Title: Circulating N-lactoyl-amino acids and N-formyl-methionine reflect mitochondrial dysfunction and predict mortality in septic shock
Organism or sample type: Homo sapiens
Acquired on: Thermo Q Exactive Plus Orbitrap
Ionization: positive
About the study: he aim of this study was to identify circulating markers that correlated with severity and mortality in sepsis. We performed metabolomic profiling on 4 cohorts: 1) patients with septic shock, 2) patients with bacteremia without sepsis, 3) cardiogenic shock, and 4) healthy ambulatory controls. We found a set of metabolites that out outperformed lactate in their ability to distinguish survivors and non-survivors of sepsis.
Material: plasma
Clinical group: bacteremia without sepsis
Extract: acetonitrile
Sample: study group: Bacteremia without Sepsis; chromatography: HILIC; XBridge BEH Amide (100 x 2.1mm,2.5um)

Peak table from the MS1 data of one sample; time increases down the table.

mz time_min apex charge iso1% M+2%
304.056 2.86 3.7e4 - - -
300.134 2.86 3.6e4 - - -
136.022 2.87 1.9e5 - - -
190.050 2.87 1.9e5 - - -
516.317 2.87 1.1e5 - - -
498.319 2.87 5.5e4 - - -
364.142 2.87 5.0e4 - - -
260.149 2.87 4.7e4 - - -
187.126 2.87 4.7e4 - - -
105.066 2.87 4.0e4 - - -
361.277 2.87 3.7e4 - - -
243.099 2.87 3.3e4 - - -
245.186 2.89 1.3e5 - - -
536.336 2.89 6.0e4 - - -
178.035 2.89 5.9e4 - - -
108.056 2.89 4.4e4 - - -
120.056 2.89 4.2e4 - - -
75.100 2.89 3.6e4 - - -
118.065 2.89 3.3e4 - - -
80.049 2.91 4.0e5 - - -
585.272 2.91 1.9e5 1 52 -
243.134 2.91 9.8e4 - - -
100.039 2.91 7.3e4 - - -
815.693 2.91 5.2e4 - - -
197.001 2.91 4.7e4 - - -
138.066 2.91 4.7e4 - - -
266.106 2.91 4.6e4 - - -
310.132 2.91 4.0e4 - - -
809.586 2.91 4.0e4 - - -
346.131 2.91 3.9e4 - - -
182.081 2.91 3.6e4 - - -
275.094 2.91 3.4e4 - - -
290.269 2.91 3.2e4 - - -
479.229 2.93 1.7e5 1 31 -
947.023 2.93 1.5e5 1 40 37
143.082 2.93 9.8e4 - - -
740.132 2.93 9.2e4 1 38 -
521.273 2.93 8.2e4 - - -
540.330 2.93 6.4e4 - - -
387.025 2.93 5.6e4 - - -
220.108 2.93 5.5e4 - - -
134.117 2.93 4.2e4 - - -
180.066 2.93 3.6e4 - - -
112.051 2.95 6.7e5 - - -
409.006 2.95 7.0e4 - - -
259.165 2.95 6.5e4 - - -
518.317 2.95 4.5e4 - - -
283.104 2.98 6.8e5 1 12 -
166.072 2.98 2.4e5 - - -
137.071 2.98 1.4e5 - - -
344.156 2.98 1.1e5 1 15 -
162.058 2.98 1.0e5 - - -
329.218 2.98 7.2e4 - - -
194.085 2.98 6.2e4 - - -
281.147 2.98 5.6e4 - - -
187.108 2.98 5.2e4 - - -
197.084 2.98 4.7e4 - - -
523.289 2.98 4.4e4 - - -
315.134 2.98 4.0e4 - - -
127.039 2.98 3.8e4 - - -
218.092 2.98 3.8e4 - - -
117.066 2.98 3.2e4 - - -
293.147 3.00 3.0e5 1 17 -
141.139 3.00 1.8e5 1 8 -
953.031 3.00 1.3e5 1 47 32
534.316 3.00 1.3e5 - - -
135.997 3.00 9.6e4 - - -
430.161 3.00 7.0e4 - - -
289.071 3.00 4.5e4 - - -
309.121 3.00 4.2e4 - - -
122.071 3.00 3.6e4 - - -
762.114 3.00 3.6e4 - - -
215.070 3.02 6.2e4 - - -
975.013 3.02 5.4e4 - - -
305.086 3.04 7.0e5 1 12 -
341.157 3.04 4.3e5 1 13 -
499.001 3.04 3.7e5 1 15 12
321.059 3.04 2.1e5 1 13 -
359.124 3.04 1.7e5 - - -
136.062 3.04 1.1e5 - - -
288.088 3.04 6.1e4 - - -
246.108 3.04 5.7e4 - - -
315.087 3.04 4.5e4 - - -
312.126 3.04 4.0e4 - - -
334.137 3.04 3.5e4 - - -
605.236 3.04 3.2e4 - - -
173.005 3.06 1.1e5 - - -
386.124 3.06 9.1e4 - - -
514.975 3.06 9.0e4 - - -
214.069 3.06 6.3e4 - - -
265.116 3.06 5.4e4 - - -
145.076 3.06 5.3e4 - - -
375.098 3.06 4.3e4 - - -
146.980 3.06 3.6e4 - - -
176.139 3.06 3.2e4 - - -
128.954 3.08 1.6e5 - - -
174.998 3.08 1.4e5 - - -
107.967 3.08 1.0e5 - - -
285.071 3.08 8.1e4 - - -
218.048 3.08 6.2e4 - - -
174.076 3.08 4.9e4 - - -
110.071 3.08 4.4e4 - - -
104.992 3.10 2.3e5 - - -
174.103 3.10 2.2e5 - - -
199.001 3.10 1.4e5 - - -
295.066 3.12 5.2e5 - - -
181.010 3.12 1.7e5 - - -
200.054 3.12 1.5e5 - - -
308.183 3.12 1.0e5 - - -
177.000 3.12 9.8e4 - - -
286.185 3.12 8.6e4 - - -
160.025 3.12 7.4e4 - - -
137.039 3.12 6.7e4 - - -
126.128 3.12 5.8e4 - - -
182.104 3.14 3.9e5 - - -
226.069 3.14 2.3e5 - - -
125.071 3.14 1.8e5 - - -
286.188 3.14 9.2e4 - - -
743.070 3.14 9.0e4 1 41 -
511.078 3.14 6.6e4 - - -
126.066 3.14 5.3e4 - - -
136.112 3.14 3.6e4 - - -
556.959 3.14 3.4e4 - - -
325.017 3.16 3.8e5 - - -
273.084 3.16 2.0e5 - - -
267.009 3.16 1.8e5 - - -
195.099 3.16 1.7e5 - - -
257.149 3.16 1.7e5 - - -
481.067 3.16 1.7e5 - - -
382.976 3.16 1.4e5 - - -
340.991 3.16 1.2e5 - - -
606.369 3.16 1.2e5 - - -
289.041 3.16 1.1e5 - - -
327.015 3.16 1.1e5 - - -
584.356 3.16 1.0e5 1 27 -
404.958 3.16 7.4e4 - - -
195.077 3.16 7.3e4 - - -
364.142 3.16 5.8e4 - - -
110.035 3.16 4.6e4 - - -
99.067 3.16 3.8e4 - - -
257.113 3.18 8.4e5 1 13 -
267.059 3.18 5.8e5 - - -
274.201 3.18 4.4e5 1 12 -
158.118 3.18 4.0e5 - - -
186.076 3.18 3.3e5 - - -
376.096 3.18 2.3e5 - - -
96.922 3.18 2.2e5 - - -
82.945 3.18 2.1e5 - - -
288.207 3.18 2.0e5 1 23 -
251.102 3.18 1.6e5 - - -
152.022 3.18 1.4e5 - - -
396.163 3.18 1.4e5 - - -
168.066 3.18 1.0e5 - - -
484.304 3.18 1.0e5 - - -
85.028 3.18 9.3e4 - - -
562.343 3.18 7.4e4 2 60 -
478.197 3.18 7.0e4 - - -
315.166 3.18 6.4e4 - - -
247.144 3.18 6.0e4 - - -
346.999 3.18 5.7e4 - - -
585.262 3.18 5.2e4 - - -
312.156 3.18 5.2e4 - - -
282.982 3.18 4.4e4 - - -
239.091 3.18 3.6e4 - - -
370.172 3.20 5.8e5 1 21 -
80.948 3.20 5.5e5 - - -
568.096 3.20 4.8e5 1 23 -
124.087 3.20 3.7e5 - - -
96.008 3.20 1.8e5 - - -
628.382 3.20 1.3e5 2 74 -
255.043 3.20 8.0e4 - - -
716.434 3.20 7.0e4 2 61 -
114.059 3.22 6.0e5 - - -
114.050 3.22 3.9e5 - - -
268.104 3.22 3.4e5 - - -
650.395 3.22 2.0e5 2 41 -
672.407 3.22 1.4e5 2 81 -
694.421 3.22 1.3e5 2 64 -
196.865 3.22 1.1e5 - - -
95.024 3.22 6.7e4 - - -
172.119 3.24 8.6e5 - - -
332.243 3.24 7.1e5 1 21 -
371.166 3.24 3.5e5 - - -
86.071 3.24 2.4e5 - - -
249.107 3.24 2.1e5 - - -
370.208 3.24 1.1e5 - - -
450.202 3.24 8.1e4 - - -
716.025 3.24 5.8e4 - - -
226.082 3.26 6.6e5 1 12 -
112.050 3.26 5.7e5 - - -
99.043 3.26 2.1e5 - - -
302.196 3.26 1.1e5 - - -
71.048 3.26 7.4e4 - - -
114.733 3.28 2.7e5 - - -
113.405 3.28 2.7e5 - - -
199.180 3.28 7.6e4 - - -
254.824 3.28 6.2e4 - - -
258.108 3.30 2.4e5 - - -
279.131 3.30 2.1e5 - - -
358.208 3.30 7.5e4 - - -
